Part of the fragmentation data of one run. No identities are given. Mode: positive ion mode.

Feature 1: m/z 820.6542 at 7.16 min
184.0746 13
762.5988 100

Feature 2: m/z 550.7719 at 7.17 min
264.2660 67
284.2886 5
467.2139 7
490.2487 24
532.5002 12
532.5352 7
534.5254 100
534.5466 21

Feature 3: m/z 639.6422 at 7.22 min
88.1136 53
223.0538 2
264.2683 9
272.2111 1
282.2927 1
509.1853 2
510.1833 3
516.5148 2
534.5259 23
552.5369 12
565.2549 1
566.2515 5
566.3422 4
574.5163 5
622.3159 36
622.4099 12
639.6403 100

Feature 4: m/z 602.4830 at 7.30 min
88.0758 8
88.1136 100
411.3512 6
427.3081 3
439.3697 2
441.3869 5

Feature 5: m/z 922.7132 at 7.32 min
143.0151 6
329.2148 19
347.2247 2
391.2815 7
515.4122 100
532.4388 58
758.4850 3
864.6426 3
922.7003 7

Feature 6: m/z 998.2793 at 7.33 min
221.0827 3
223.0619 2
267.0047 1
281.0515 6
299.0556 1
339.0446 2
341.0145 5
355.0728 18
359.0260 1
371.1012 18
415.0453 3
429.0896 17
445.1148 11
445.1479 1
503.1068 10
515.4230 1
519.1478 2
577.1182 1
593.1619 3
605.3161 2
695.4592 1
785.4932 1
963.2282 4
963.2548 10
963.2823 3
998.2869 100

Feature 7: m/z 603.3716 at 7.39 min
88.1133 100
88.1260 16
89.1166 15
175.1415 12
223.0540 17
269.1287 11
271.2015 12
279.1130 54
330.9271 17
335.1750 22
483.0115 5
521.3900 27
543.1923 11
585.4254 11

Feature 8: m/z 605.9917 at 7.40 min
57.0727 4
147.0204 5
147.1171 6
159.0805 7
193.0413 4
205.0411 6
213.1645 6
215.1434 13
223.0517 42
225.0684 4
241.0625 9
243.1745 7
271.2061 33
272.2090 4
279.1152 100
280.1189 9
297.1250 15
305.0335 4
335.1778 62
336.1828 8
343.0871 13
361.0961 8
399.1507 4
417.1606 4
437.1289 5
493.1906 11
549.2531 14
550.2584 3

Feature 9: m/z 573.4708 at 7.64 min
59.0637 29
71.0880 3
155.1452 3
299.2574 4
328.2847 4
355.2849 13
356.2906 42
383.3148 37
383.3409 5
384.3185 100
411.3488 24
411.3751 4
412.3557 49
413.2674 2

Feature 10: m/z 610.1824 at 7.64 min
147.0664 3
221.0868 9
266.9971 5
281.0543 14
299.0682 3
355.0685 68
400.9714 4
400.9915 5
415.0417 4
577.1187 6
610.1868 100

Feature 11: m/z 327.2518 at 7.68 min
57.0717 8
57.0796 9
77.0459 1
88.1138 2
109.0970 1
109.1102 1
127.1139 23
137.0281 4
138.9683 1
146.9143 2
152.0633 5
153.0686 2
153.0733 5
215.0268 3
224.1384 10
224.9812 4
262.9001 2
266.9938 11
327.2535 100

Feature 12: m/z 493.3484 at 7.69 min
102.1293 17
103.0829 1
103.1329 8
127.1110 3
327.2544 11
349.2406 11
364.1787 4
420.2320 3
476.3159 1
493.3514 100

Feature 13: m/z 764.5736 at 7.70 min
102.1289 20
327.2905 1
579.5320 22
762.0973 1
762.1362 1
764.5742 100

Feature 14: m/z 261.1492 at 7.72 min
56.9696 3
98.9757 100
98.9967 6
99.9781 17
116.9411 3
116.9911 2
140.0015 36
141.0044 18
141.0421 7
142.0311 3
158.9981 34
159.9982 23
160.0345 19
177.0126 14
177.0399 2
177.0962 2
178.0140 5
178.0487 8
180.1671 2
201.0634 7
201.1044 10
218.9806 3
219.0506 7
220.0994 5

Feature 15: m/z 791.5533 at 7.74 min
87.0570 13
129.1018 38
184.0745 66
185.0741 8
186.0761 3
539.3998 3
606.5444 22
685.4304 44
712.3064 4
791.5536 100

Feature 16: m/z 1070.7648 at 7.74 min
607.3886 11
661.3025 2
663.4514 100
680.4778 28
1070.7595 19

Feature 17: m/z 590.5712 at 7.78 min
89.0602 4
133.0858 8
177.1087 1
195.1226 34
200.2392 5
247.2129 1
377.3282 3
391.3307 1
391.3530 2
549.4196 4
573.3830 1
573.4029 1
590.5690 100

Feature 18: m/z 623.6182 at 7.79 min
59.0638 18
88.1153 3
233.0629 4
518.4704 9
565.5478 5
623.6161 100

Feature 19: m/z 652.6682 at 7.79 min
59.0627 6
88.1125 37
261.1079 6
262.1111 1
262.1670 3
463.3998 5
565.5610 29
635.4086 6
652.6774 100

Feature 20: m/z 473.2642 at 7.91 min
59.0644 29
413.2706 20
473.2620 100

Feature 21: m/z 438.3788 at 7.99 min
88.1087 14
89.0616 26
133.0862 8
173.0413 2
195.1282 5
214.9539 6
239.1482 72
239.1669 10
256.9665 12
285.1614 32
397.2717 11
397.2940 51
397.3140 13
415.3124 19
421.3458 13
421.3625 43
438.3779 100

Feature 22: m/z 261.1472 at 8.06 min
56.9652 5
88.1138 3
97.9930 4
98.9763 100
99.9809 31
100.9709 10
101.0056 5
116.9829 3
117.9910 6
140.0004 7
140.0052 3
141.0041 15
142.0372 4
158.0150 4
158.9975 20
159.0334 19
159.1098 4
159.9977 18
160.0137 19
160.0367 26
178.0105 9
178.0500 4
200.0264 4
200.9985 8
201.0265 8
201.0647 8
220.0568 3
226.1458 5

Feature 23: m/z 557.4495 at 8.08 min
59.0635 69
167.0776 6
167.1571 6
309.2804 13
413.2697 15
496.9399 29
496.9593 8
540.4915 5
557.4471 100

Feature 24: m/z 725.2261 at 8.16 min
59.0641 18
59.0728 5
104.1061 4
335.1260 9
413.2744 38
618.9607 6
725.2313 100

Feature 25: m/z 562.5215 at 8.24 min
88.1122 3
133.0812 2
161.0997 1
465.3773 4
521.3898 2
545.3537 8
545.4550 13
562.5184 100

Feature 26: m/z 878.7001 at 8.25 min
149.0243 1
184.0732 6
237.0803 18
311.0971 3
327.2446 8
327.2713 2
391.2823 5
488.3786 3
488.3935 17
878.7028 100

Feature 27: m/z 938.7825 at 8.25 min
113.1332 3
149.0224 14
149.0591 3
167.0337 6
167.0690 2
261.1478 3
279.1596 8
390.0474 2
391.2834 100
408.3112 5
419.3516 23
475.4146 35
531.4760 5
548.5020 54
938.7733 26

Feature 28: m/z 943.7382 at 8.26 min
413.2644 100
553.4584 28
943.7308 46

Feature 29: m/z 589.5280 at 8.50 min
59.0621 32
88.1112 4
89.1139 1
199.1254 1
199.1867 2
225.1507 2
406.8654 1
413.2715 1
442.3066 3
470.3571 1
589.5298 100

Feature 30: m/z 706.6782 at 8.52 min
59.0632 8
88.1142 3
102.1256 2
264.2684 1
316.1903 5
413.2678 6
535.5166 1
596.4443 2
629.5341 2
630.6138 5
646.3145 3
647.5267 3
647.5529 2
671.5797 3
671.6857 3
689.5042 1
689.5579 4
689.5866 2
689.6710 1
706.6772 100

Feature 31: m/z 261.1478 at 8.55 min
82.9962 2
98.9757 100
99.9780 21
113.0637 7
139.9944 8
140.0005 21
141.0094 6
141.0262 6
143.0556 8
158.9972 33
159.0348 44
159.9993 25
160.0473 22
177.0418 12
178.0093 9
201.0211 20

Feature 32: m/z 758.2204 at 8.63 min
147.0656 1
149.0444 1
207.0318 1
221.0848 3
266.9993 1
281.0509 14
295.1029 1
299.0615 3
326.9657 1
341.0182 7
355.0683 5
359.0282 1
415.0370 6
429.0887 9
475.0024 1
503.1077 13
741.1953 1
755.7787 1
758.2216 100

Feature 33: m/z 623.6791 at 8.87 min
59.0621 7
69.0476 2
88.1125 60
89.1183 2
97.0715 2
233.0749 6
338.3542 2
356.3533 2
413.2681 3
443.3479 3
462.3341 3
474.3832 7
518.9464 2
528.2213 4
536.5828 16
545.2891 11
563.2775 6
563.2982 5
563.5963 2
588.5879 4
588.6229 3
605.6166 7
606.4713 3
606.6199 15
623.6764 100

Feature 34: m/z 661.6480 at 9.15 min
346.3365 8
360.3521 7
626.6097 100
644.6242 4
661.6462 11

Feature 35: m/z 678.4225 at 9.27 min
360.3533 7
361.3557 16
362.3588 13
363.3616 4
640.6225 3
641.6285 8
642.6345 100
643.6371 100

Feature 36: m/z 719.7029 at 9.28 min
59.0626 17
59.0754 2
60.0588 1
60.0676 2
60.0856 1
62.0626 1
177.1173 1
640.6190 3
641.6301 11
642.6443 8
702.6711 9
719.7009 100

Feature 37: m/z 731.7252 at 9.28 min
73.0764 6
73.0801 2
74.0980 51
102.1293 5
173.1539 3
640.6129 12
666.4257 6
731.7292 100

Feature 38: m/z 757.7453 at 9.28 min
100.1134 19
337.2419 23
338.2437 21
355.2529 12
356.2553 7
397.2932 3
416.3021 2
417.3060 3
634.5481 3
637.5346 4
696.5736 5
697.5892 100
715.6069 5
715.6340 2
757.7471 59

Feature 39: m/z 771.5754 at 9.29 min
113.0726 1
114.0678 1
114.0904 2
352.2153 14
360.3527 4
370.2332 3
431.2862 14
449.3024 3
639.6424 1
640.6064 4
640.6317 11
650.5162 1
680.6176 2
688.8286 2
706.4697 2
711.5601 30
711.6111 1
729.5645 7
753.5757 7
754.4340 1
754.5242 1
771.5815 100

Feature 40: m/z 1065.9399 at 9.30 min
149.0234 10
167.0339 3
261.1484 4
279.1595 7
360.3526 4
391.2853 100
408.3121 3
640.6288 70
658.6404 3
675.6658 26
1065.9399 22

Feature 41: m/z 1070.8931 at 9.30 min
413.2669 92
680.6209 100
1070.8983 83

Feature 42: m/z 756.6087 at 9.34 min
337.2421 15
355.2516 6
365.1351 2
366.1407 2
397.2950 2
416.3068 1
696.5846 33
714.5938 2
756.6053 100

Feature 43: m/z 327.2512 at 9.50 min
51.0271 1
57.0732 11
67.0562 1
81.0697 1
88.1160 3
98.9750 1
98.9855 2
109.1016 2
127.0529 1
127.1118 13
152.0611 3
153.0697 2
155.1221 1
162.9943 1
168.0527 2
168.0616 1
182.0170 1
215.0220 5
224.9785 15
229.0986 3
233.0340 7
251.0524 2
266.9892 33
284.9244 1
327.2534 100

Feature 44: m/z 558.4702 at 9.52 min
59.0623 23
88.1129 100
102.1294 3
151.0959 2
168.1088 5
175.1324 3
285.2425 2
291.2183 5
327.2488 5
327.2701 2
355.2840 39
369.2657 33
369.2941 34
383.3113 18
383.3261 8
397.2985 26
397.3243 6
397.3317 5
425.3515 12
475.0196 4
541.3820 5
541.4096 21

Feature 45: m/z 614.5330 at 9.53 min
88.1137 42
102.1307 3
116.1409 4
252.9810 7
254.9615 3
267.0034 6
281.0120 8
295.0276 8
297.0018 11
299.0284 9
309.0502 7
313.2697 12
327.2573 7
327.2657 5
341.3029 16
355.2501 5
355.2912 4
453.3935 16
489.0658 6
551.3103 6
563.3303 12
579.3644 20
579.3839 5
579.5341 47
597.3743 8
597.3871 19
597.4620 8
614.5347 100

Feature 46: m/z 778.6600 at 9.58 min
193.0162 2
209.0106 2
221.0475 11
237.0416 10
239.0585 2
461.2930 4
473.3295 18
479.3067 4
491.3389 18
507.3293 3
713.5693 2
725.5997 3
725.6271 2
731.5849 6
743.6193 100
760.6505 3
761.6260 25
778.6571 89

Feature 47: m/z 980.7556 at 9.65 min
291.2318 8
655.4927 11
963.7274 100
980.7529 24

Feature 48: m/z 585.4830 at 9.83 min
59.0642 60
225.0045 10
413.2787 7
508.3323 5
585.4794 100

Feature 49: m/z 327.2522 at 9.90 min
57.0732 12
67.0555 1
88.1118 2
95.0956 1
98.9829 2
102.1278 1
109.0999 2
127.1116 10
152.0611 4
153.0710 2
168.0560 2
174.9931 2
215.0260 5
224.9784 22
225.1151 1
227.0879 2
228.0885 2
228.1035 1
233.0387 4
251.0027 2
251.0457 6
264.9940 1
266.9876 37
269.0047 2
309.1862 2
310.2090 2
310.2391 3
327.2523 100

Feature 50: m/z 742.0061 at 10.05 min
576.8458 1
577.8521 23
659.9299 11
739.6293 1
742.0079 100

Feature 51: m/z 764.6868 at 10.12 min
88.1135 10
102.1283 8
579.5328 100
746.7518 2
747.6102 3
764.6840 21

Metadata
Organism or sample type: Homo sapiens
Clinical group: retinal detachment
Method: positive mode
Material: vitreous body
Data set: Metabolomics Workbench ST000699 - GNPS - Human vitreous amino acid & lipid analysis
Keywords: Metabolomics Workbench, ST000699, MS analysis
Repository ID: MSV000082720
